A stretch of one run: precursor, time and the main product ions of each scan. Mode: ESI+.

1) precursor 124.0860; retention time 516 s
84.9581 14
107.0593 6
124.0878 100

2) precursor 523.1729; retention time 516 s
107.0847 10
163.1492 5
265.0836 52
267.0931 6
281.0788 32
299.0981 6
362.8462 5
388.1147 5
405.1169 8
481.3718 18
482.3723 18
498.4856 5
499.0051 6
523.1714 100

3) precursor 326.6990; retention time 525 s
147.1151 60
159.0360 63
177.0448 85
195.0547 61
239.0666 94
261.0974 51
269.1432 43
271.0974 65
273.1626 57
281.0796 54
297.1154 57
306.1878 100
306.6900 42
315.1931 47

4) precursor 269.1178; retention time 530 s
175.0413 11
181.0331 10
191.0513 10
205.0446 13
209.0665 15
213.0705 15
214.0951 10
219.0895 9
225.0773 10
228.0934 100
237.0959 57
249.1047 28
258.9046 11
260.1134 20

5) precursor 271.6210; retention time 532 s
145.1037 33
161.1374 29
177.0518 21
195.0512 49
209.0686 22
210.0876 17
219.0836 39
222.0689 17
228.0920 77
237.0967 100
249.1040 33
258.1133 52
260.1147 70
261.1359 17

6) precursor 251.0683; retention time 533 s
91.0494 54
121.0950 73
127.9246 50
186.0507 64
201.1615 64
203.0484 73
207.1225 71
210.0752 61
219.0805 52
220.1226 54
227.9332 70
228.0951 100
230.9641 59
237.2997 57

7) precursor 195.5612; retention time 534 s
133.0411 9
139.0274 7
153.0716 13
155.0853 20
161.0367 100
163.0318 8
164.9878 8
170.0414 92
170.2226 11
179.0092 8
179.0461 35
182.0482 19
184.0456 9
193.0539 50

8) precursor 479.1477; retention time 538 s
98.0816 5
101.0713 5
136.9282 7
229.0904 11
249.0758 6
250.0192 6
251.0677 100
253.0700 5
257.0649 5
269.0766 16
270.0792 5
350.8824 6
362.0599 5
447.6813 7

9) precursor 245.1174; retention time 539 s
118.0758 2
131.0484 4
149.0582 2
160.0546 2
176.0443 2
177.0575 3
187.0406 5
189.0557 17
190.0571 7
198.0586 2
201.0583 3
202.0595 5
229.0864 5
245.1186 100

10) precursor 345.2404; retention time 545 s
81.0331 21
107.0884 11
123.1226 14
124.0451 15
125.0562 57
161.1462 17
183.0692 18
195.0678 13
243.1704 58
261.1809 14
286.9178 11
302.8424 12
343.2180 13
345.2431 100

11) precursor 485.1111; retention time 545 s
223.0645 4
224.0710 6
229.0870 3
259.0983 8
283.1300 4
339.3049 3
340.2977 3
393.1879 3
428.1977 4
429.0425 3
431.1133 3
446.8621 3
462.4146 3
485.1119 100

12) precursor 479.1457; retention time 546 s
167.0546 11
223.0635 26
224.0630 12
225.0440 19
251.0707 100
252.0745 9
269.0803 39
281.0509 10
297.0853 14
298.0883 9
299.0625 20
300.0645 10
355.0678 11
371.1002 22

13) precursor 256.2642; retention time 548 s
161.0582 10
185.0591 5
189.0534 9
201.0556 5
205.0513 14
211.0765 6
214.1040 6
217.0491 10
227.0672 7
229.0495 26
243.0652 9
244.0695 7
252.9480 14
256.2649 100

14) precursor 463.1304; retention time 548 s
177.0520 20
184.0452 21
223.0650 64
225.0426 58
241.0829 21
243.1034 23
281.0492 26
283.0319 20
297.0805 40
299.0639 100
339.2854 24
447.2872 23
448.2993 21
461.2633 27

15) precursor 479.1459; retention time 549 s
175.0353 7
223.0644 6
251.0683 100
252.0749 12
259.0930 19
266.0721 13
270.0816 9
300.0688 6
312.8620 7
371.1036 8
371.2977 6
380.1109 13
407.8447 7
476.3836 6

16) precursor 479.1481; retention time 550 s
175.0442 8
251.0701 100
252.0474 8
252.0727 16
252.1787 13
259.0951 12
266.0741 20
267.9173 9
269.0786 36
275.0835 11
303.0570 9
332.2132 8
371.0870 15
400.1827 11

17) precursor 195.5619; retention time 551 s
129.0676 8
133.9618 7
135.0425 9
152.0322 22
161.0354 54
161.1328 10
170.0435 100
173.0489 11
174.9739 20
179.0427 19
182.0513 14
184.1360 7
191.0516 7
193.0541 24

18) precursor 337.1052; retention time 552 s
93.0685 10
155.0849 7
159.0327 11
163.1496 11
177.0457 7
196.0594 9
229.0796 10
253.1136 9
260.0956 8
271.9143 8
308.9067 11
326.9223 7
332.1218 8
337.1080 100

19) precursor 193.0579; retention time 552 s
81.0660 13
135.0479 32
138.1013 10
149.0828 13
152.9352 13
155.0838 12
157.0977 10
161.0342 15
165.0678 12
170.0410 29
179.0510 31
181.0291 18
184.0489 17
193.0583 100

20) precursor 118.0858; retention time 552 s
76.9317 9
99.0080 5
103.9984 11
115.0518 12
118.0856 100

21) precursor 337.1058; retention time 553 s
141.0291 11
163.1446 16
195.0518 15
214.1304 11
221.0516 11
232.0968 11
245.1044 10
285.0586 11
297.1165 13
308.9076 16
314.9897 11
315.1039 11
323.9264 10
337.1043 100

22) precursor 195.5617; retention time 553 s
135.0461 14
138.0352 9
148.0441 10
152.0313 33
153.9509 11
161.0341 48
170.0432 100
174.9736 12
174.9977 10
179.0457 71
182.0511 20
184.0823 9
193.0576 21
194.0593 19

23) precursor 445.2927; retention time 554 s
161.1313 4
195.0567 5
201.0108 6
213.0644 4
235.0884 4
343.2253 22
369.8631 4
379.2261 4
381.9897 4
389.3756 4
395.3282 6
412.1508 4
443.3542 4
445.2944 100

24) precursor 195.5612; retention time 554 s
127.0464 15
152.0307 47
161.0370 87
164.1095 12
170.0437 100
173.0548 14
173.1627 11
174.9743 25
175.0375 10
177.0322 11
179.0487 68
182.0819 10
184.0506 18
193.0564 76

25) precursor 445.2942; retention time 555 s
90.9790 5
119.0876 7
181.0825 8
183.0397 5
201.1581 5
259.0934 6
335.1251 6
336.1296 6
343.2248 14
344.2236 7
352.1423 5
403.1844 19
426.3728 5
445.2927 100

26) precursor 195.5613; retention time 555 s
139.0212 8
152.0286 8
154.9991 7
161.0376 32
163.0500 7
170.0421 100
171.0432 7
174.9722 11
179.0456 8
182.0552 31
184.0442 8
184.1297 7
187.0607 7
193.0611 41

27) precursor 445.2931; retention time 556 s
177.9025 3
195.0520 4
241.2166 19
242.2182 3
281.8397 3
319.1022 3
334.1151 27
335.1221 36
343.2202 7
403.1870 100
404.1885 12
405.2072 8
422.2286 3
445.2937 6

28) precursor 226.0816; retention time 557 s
84.9546 22
111.0212 19
131.0268 20
141.0691 27
158.9616 31
161.9747 25
169.0739 28
175.0390 84
187.0365 67
189.0637 21
203.0610 28
212.1409 36
213.0547 100
214.0597 55

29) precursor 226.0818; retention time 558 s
111.9890 15
127.0500 14
129.0741 18
147.0471 38
155.0093 14
158.0734 22
159.0422 57
175.0384 100
187.0422 26
194.0739 14
201.0880 15
215.0453 15
221.0794 22
224.0804 51

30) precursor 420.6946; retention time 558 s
161.1346 4
313.1434 5
332.1205 26
333.1198 6
341.1249 100
342.1273 3
350.1283 46
351.0929 4
351.1471 6
353.1408 6
359.1294 3
369.0994 4
387.1073 7
419.1634 6

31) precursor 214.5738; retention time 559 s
105.0567 13
157.0562 15
161.0350 41
170.0414 100
174.9817 14
176.0390 18
184.9964 14
185.0379 22
193.0534 40
194.0602 65
197.0952 15
198.0747 14
203.0668 69
212.0691 94

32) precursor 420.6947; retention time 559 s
257.0777 6
329.0988 4
332.1215 38
341.1233 100
341.3278 6
342.1234 17
345.1103 4
350.1308 44
351.1311 6
353.1293 6
363.0712 5
375.1576 5
387.1091 6
419.1565 4

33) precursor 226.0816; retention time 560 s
131.0022 21
131.0501 39
153.9563 20
159.0421 35
164.0246 20
167.0226 33
169.0657 27
173.0602 22
175.0390 100
183.0802 22
185.0573 22
187.0412 52
212.0739 32
213.0553 55

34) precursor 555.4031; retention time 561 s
135.1151 26
161.1343 19
175.1514 16
189.1671 22
363.2692 23
381.2796 28
382.2785 15
435.3279 20
465.3366 23
483.3463 66
484.3416 17
534.2660 20
537.3959 40
555.4068 100

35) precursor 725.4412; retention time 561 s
125.0565 7
243.1794 13
281.7023 6
313.2095 7
334.1222 12
335.1231 60
336.1320 14
345.2407 41
346.2431 10
403.1879 100
404.1871 33
595.3978 7
595.8596 6
725.4406 8

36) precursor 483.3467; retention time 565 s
86.0973 23
101.0720 34
135.1147 41
145.0986 32
155.0898 21
170.1046 25
187.1513 28
203.0712 25
350.0569 23
363.2688 49
364.2817 37
388.9747 21
481.3793 22
483.3443 100

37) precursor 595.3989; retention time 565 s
83.0491 7
100.0734 6
145.1039 5
183.1117 5
189.1629 6
317.0771 5
338.1109 11
363.2834 4
364.2875 4
465.3275 5
493.3338 6
537.3923 21
538.3924 5
595.3963 100

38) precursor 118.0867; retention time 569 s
76.9307 5
106.9658 4
118.0880 100

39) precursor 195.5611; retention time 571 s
124.0376 11
133.0435 13
135.0459 18
139.0419 13
152.0308 22
161.0363 78
168.0374 12
170.0442 100
174.9724 13
179.0460 37
182.0501 13
184.0468 28
191.0464 12
193.0572 34

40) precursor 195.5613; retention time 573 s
89.9615 9
91.9087 12
136.0962 14
152.0370 11
153.0777 10
161.0142 20
161.0365 67
165.0736 12
170.0419 100
174.9752 22
179.0437 24
182.0542 26
183.9212 11
193.0604 17

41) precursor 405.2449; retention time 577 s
108.0899 15
189.0542 100
190.0568 24
203.1817 19
243.1014 71
255.0986 47
256.1055 15
257.1179 23
267.1024 40
269.1129 15
281.1154 21
321.0622 19
403.1884 17
405.2413 67

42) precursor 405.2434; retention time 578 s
107.0803 9
121.1035 13
149.1343 18
163.1480 18
189.0552 68
190.0586 12
203.0741 17
203.1834 13
243.1033 37
255.1016 32
256.0999 13
267.1027 10
269.1195 19
405.2426 100

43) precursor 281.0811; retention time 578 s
85.1019 19
132.0614 12
159.0386 19
164.9572 13
177.0381 16
213.0553 12
233.9350 19
249.1216 20
259.1204 16
265.1248 12
267.9574 13
268.0933 14
279.0835 16
281.0782 100

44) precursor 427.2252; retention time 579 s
83.0860 12
135.1175 11
137.1400 11
161.1316 14
215.1804 19
218.2012 11
260.1033 11
269.2123 15
287.2362 14
288.2505 14
394.1759 9
407.3591 10
425.3791 68
427.2267 100

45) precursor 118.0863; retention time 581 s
94.9453 5
118.0852 100

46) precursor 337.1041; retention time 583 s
133.1012 9
134.9934 12
177.0404 11
181.0281 11
195.0528 11
198.1321 12
211.1034 11
290.8728 9
302.1267 10
305.0825 11
308.8647 10
329.9323 10
333.0946 15
337.1064 100

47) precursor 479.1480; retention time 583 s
131.0804 7
219.1364 6
221.1147 7
251.0673 100
252.0752 20
253.0710 8
258.0732 7
266.0721 12
269.0779 45
297.1185 8
353.3194 10
379.2147 9
396.9294 7
441.3071 8

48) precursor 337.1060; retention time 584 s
83.0856 7
119.0874 15
151.0720 7
162.9043 7
163.1517 8
164.0430 7
173.0504 8
199.0643 7
243.0679 9
290.0273 7
303.8972 8
321.0832 12
335.1670 8
337.1044 100

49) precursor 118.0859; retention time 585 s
76.9300 7
118.0858 100

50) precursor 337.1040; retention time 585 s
81.0717 11
113.1323 9
115.0561 8
119.0862 12
195.0474 9
210.0670 8
254.9232 10
284.1483 9
310.8086 10
315.8397 10
316.1088 10
326.6852 9
335.1605 12
337.1080 100

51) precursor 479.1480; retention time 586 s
161.1305 7
251.0670 100
252.0769 20
266.0647 6
269.0796 19
270.0847 6
292.0967 9
336.9878 7
356.9399 6
371.1088 12
420.8438 7
451.8087 7
459.0447 7
469.2729 7

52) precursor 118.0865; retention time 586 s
116.9738 9
117.9625 11
118.0866 100

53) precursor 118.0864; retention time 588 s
116.9707 4
117.9074 8
117.9606 16
118.0376 7
118.0866 100

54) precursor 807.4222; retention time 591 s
149.1340 4
163.1488 6
189.0555 16
243.1013 7
255.1013 27
269.1178 14
283.1342 5
334.1227 4
403.1877 43
404.1888 10
405.2415 40
406.2477 10
427.2252 100
428.2307 37

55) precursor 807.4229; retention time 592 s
119.0878 7
255.0974 17
281.1192 7
345.2386 11
403.1906 36
404.1857 13
405.2458 33
405.9454 6
406.2385 12
427.0424 7
427.2234 100
428.2241 34
429.2342 8
807.4202 7

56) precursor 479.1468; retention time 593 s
133.0848 6
251.0695 100
251.1284 8
252.0750 18
264.3037 6
269.0779 26
303.0605 9
353.3087 10
354.3028 7
356.1491 6
379.2334 6
439.3241 6
469.2928 7
477.3325 9

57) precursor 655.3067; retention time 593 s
81.0317 4
148.1210 5
156.8517 5
233.1203 4
245.1215 8
337.1168 4
405.1231 4
425.2996 4
427.1793 11
427.2248 100
428.2299 23
464.8364 4
556.8080 4
627.2069 4

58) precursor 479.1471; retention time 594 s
183.0486 13
190.0598 7
251.0264 7
251.0693 100
252.0713 15
266.0766 8
269.0795 28
344.8165 7
358.8682 7
390.8813 9
458.2069 10
476.1109 7
477.3373 26
477.5439 7

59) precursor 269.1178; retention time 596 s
105.0705 5
113.0529 5
131.0504 11
157.0605 5
159.0431 9
166.0993 5
181.0610 5
189.0556 42
190.0568 9
199.0352 12
215.0714 7
249.0827 5
259.1055 7
269.1198 100

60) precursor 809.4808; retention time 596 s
163.1480 35
189.0549 48
203.0738 14
229.0856 10
243.1017 40
244.1054 9
255.1028 100
256.1078 16
269.1174 51
270.1205 9
281.1190 17
295.1313 8
405.2439 90
406.2458 30

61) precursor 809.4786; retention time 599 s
163.1532 18
189.0567 23
190.0526 17
215.1846 17
255.1051 100
256.1064 25
269.1208 46
281.1259 25
295.1185 19
403.1927 24
405.2463 81
406.2387 25
427.2245 23
427.2497 17

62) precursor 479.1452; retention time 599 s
153.0651 9
161.1281 9
177.0482 8
251.0199 8
251.0670 100
252.0719 25
269.0819 53
353.2212 9
361.2323 11
381.1659 8
396.8492 11
430.2180 8
465.2313 10
477.3258 19

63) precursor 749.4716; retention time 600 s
107.9669 7
243.1660 8
269.1348 7
345.2396 23
427.1453 9
427.2331 100
428.2271 29
443.7770 7
465.8375 9
507.2061 7
514.4846 7
515.4576 7
631.7168 7
747.1966 10

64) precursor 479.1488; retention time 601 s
135.9800 11
195.0514 11
229.0887 10
251.0686 100
252.1719 9
269.0859 18
271.0881 16
303.9256 11
348.8712 11
351.8736 9
390.8414 9
436.8347 13
443.4984 11
448.8450 12

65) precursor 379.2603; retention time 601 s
178.1587 8
203.1893 9
234.9398 7
239.0734 8
259.0934 7
271.1004 8
306.7010 7
313.1211 11
313.1549 11
314.1572 12
314.8936 9
334.8948 8
339.1585 8
379.2610 100

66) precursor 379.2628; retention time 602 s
107.9649 9
125.0954 9
188.7801 10
213.0928 10
257.0624 11
270.1306 12
307.8967 11
314.1556 14
331.1866 11
331.2175 18
361.0552 14
367.8792 14
371.0987 14
379.2625 100

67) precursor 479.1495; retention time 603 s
126.1249 8
229.0450 8
229.0941 8
236.8979 9
251.0399 12
251.0688 100
252.0684 14
269.0821 15
270.0793 19
331.2137 9
362.9686 9
366.2299 7
436.9585 8
466.0134 11

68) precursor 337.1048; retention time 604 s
159.1064 14
229.0812 15
252.1105 15
259.1016 14
261.7308 14
303.2414 22
313.2067 32
319.1855 14
331.1948 17
331.2213 36
332.2336 13
335.1854 34
335.2338 71
337.1033 100

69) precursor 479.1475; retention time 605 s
101.0709 7
148.1856 5
219.1666 5
220.9101 7
237.0537 5
251.0662 100
252.0751 10
269.0786 27
295.0513 5
345.2425 5
381.1072 5
405.1263 5
413.1284 5
415.7993 5

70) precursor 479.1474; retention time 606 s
115.9652 6
137.1404 6
173.0673 6
229.0849 9
251.0692 100
252.0738 11
259.1073 6
269.0317 7
269.0802 32
270.0683 6
276.1495 6
337.4198 6
413.1265 7
419.1988 6

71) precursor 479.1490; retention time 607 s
158.9798 11
213.0506 11
229.0873 11
241.9826 14
251.0706 100
252.0730 22
269.0828 42
286.9437 11
303.0453 12
324.1756 12
400.1774 13
412.1083 12
415.3333 16
463.1356 13

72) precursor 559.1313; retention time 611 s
223.0631 1
225.0442 1
225.0648 2
226.0440 1
297.0844 1
299.0754 1
301.0667 1
304.1629 1
357.0681 1
371.1085 1
372.1027 1
373.1042 3
557.1697 1
559.1319 100

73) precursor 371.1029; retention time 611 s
91.0555 17
268.0088 17
268.9747 19
275.0838 14
281.0518 21
283.0363 15
285.0111 63
299.0640 19
303.0229 19
355.0324 17
355.0715 100
356.0742 24
357.0706 18
371.0984 45

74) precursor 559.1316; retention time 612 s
223.0639 1
224.0726 1
225.0634 2
227.0367 1
229.0839 1
286.0141 1
299.0857 1
301.0598 1
355.0620 1
357.0648 1
372.1067 1
373.1023 3
374.0979 2
559.1315 100

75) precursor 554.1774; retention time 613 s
223.0646 100
225.0462 31
226.0411 15
281.0503 15
285.0102 15
286.0086 16
299.0607 48
300.0590 18
301.0655 13
355.0691 67
357.0653 23
371.1012 100
372.0982 33
373.0931 19

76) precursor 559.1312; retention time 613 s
156.8904 1
223.0645 2
227.0581 2
268.9921 1
270.9770 2
332.1445 1
356.0671 1
372.0942 2
373.1007 2
417.1027 2
447.1144 2
508.0842 1
556.0662 1
559.1315 100

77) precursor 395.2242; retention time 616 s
213.0520 4
269.2846 4
293.1541 5
311.1655 6
323.1617 5
337.1909 9
338.1610 5
339.1620 8
349.0540 4
353.1737 12
365.1628 6
367.2073 5
367.2343 4
395.2256 100

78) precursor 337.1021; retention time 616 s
165.0053 9
202.0415 10
203.1845 10
223.2051 10
229.0854 7
260.0977 9
275.7755 10
290.8583 19
291.0916 9
305.0928 12
309.8378 5
310.1725 6
337.1053 100

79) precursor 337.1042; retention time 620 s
95.0851 9
163.9067 9
177.0373 10
208.9011 6
229.0844 11
230.0867 7
288.8752 8
313.0175 7
314.8273 7
326.9198 7
334.8315 8
335.1241 13
335.2848 7
337.1045 100

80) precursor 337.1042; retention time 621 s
133.0995 6
141.0209 6
214.0944 10
278.8333 7
279.8711 8
290.9080 12
291.1606 8
293.8643 10
305.0775 9
308.6730 7
311.9634 8
332.9304 9
335.0313 8
337.1029 100

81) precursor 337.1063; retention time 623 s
80.9479 5
135.0081 8
163.1213 8
175.0727 8
187.0378 7
189.0575 6
218.9325 6
220.9693 5
267.2756 6
275.1278 6
284.8231 7
302.1022 6
335.2226 12
337.1033 100

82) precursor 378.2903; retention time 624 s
121.0270 41
223.0536 23
254.1649 21
263.9171 15
267.2674 42
281.8874 17
311.1686 20
319.2245 16
341.2432 23
341.3039 92
342.3165 15
359.2606 42
359.3157 25
378.2945 100

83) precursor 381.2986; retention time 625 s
121.0285 12
229.0103 3
257.0879 4
311.1693 12
313.1394 9
341.2511 5
343.0044 3
343.2585 3
361.6996 4
371.1032 5
378.7878 11
378.9748 4
379.3086 8
381.2998 100

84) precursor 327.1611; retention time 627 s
185.0655 20
201.0527 12
215.0640 13
215.8837 11
232.8727 10
243.0669 17
271.1021 13
282.7026 12
285.1154 13
286.3127 12
298.1124 13
309.7441 10
311.1271 15
327.1614 100

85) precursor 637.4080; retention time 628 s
101.0702 6
175.1466 7
267.1684 7
387.1126 7
431.9364 6
448.1691 7
475.3192 9
494.8267 6
577.3160 6
577.3984 21
578.3881 14
579.4019 6
604.0164 6
637.4034 100

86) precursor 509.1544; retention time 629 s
81.0738 18
220.9277 14
251.0755 14
252.0677 14
265.0846 20
266.0693 15
279.8474 15
281.0770 100
282.0893 21
292.0875 15
299.0923 24
307.0162 15
470.8007 14
507.1791 18

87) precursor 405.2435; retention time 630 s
201.0957 4
210.0614 4
213.0545 5
213.0801 5
213.0980 4
243.0990 26
244.0941 6
257.1176 5
264.1392 5
266.0705 4
283.1372 6
343.1651 4
375.8181 4
405.2433 100

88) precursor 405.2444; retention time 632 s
147.0441 11
175.1189 12
201.0598 11
210.9059 14
228.0735 13
243.1036 36
245.0816 12
265.0891 12
275.0809 15
345.2407 15
346.2509 13
394.0446 11
403.2425 18
405.2385 100

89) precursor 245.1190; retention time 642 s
129.0692 4
131.0488 13
132.0535 7
159.0453 5
175.0390 6
188.0668 3
189.0546 28
190.0589 9
201.0521 4
207.0724 4
212.1451 5
220.1433 3
221.1536 13
245.1169 100

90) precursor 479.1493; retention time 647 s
133.0882 6
167.0709 6
193.0428 6
251.0664 100
252.0734 23
253.9907 6
269.0818 35
270.0811 13
292.0927 6
371.7718 7
441.2076 6
448.0620 7
450.8870 7
461.0107 10

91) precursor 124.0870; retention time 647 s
83.0601 4
124.0870 100

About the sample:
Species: Citrus sinensis
Acquired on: maXis 4G
Preparation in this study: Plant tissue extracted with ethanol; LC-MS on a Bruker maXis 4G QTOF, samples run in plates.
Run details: material: Roots; strain: Parson Brown; hlb disease rating: 2; health: Survivor; genotype: rootstock: Sour Orange
Title: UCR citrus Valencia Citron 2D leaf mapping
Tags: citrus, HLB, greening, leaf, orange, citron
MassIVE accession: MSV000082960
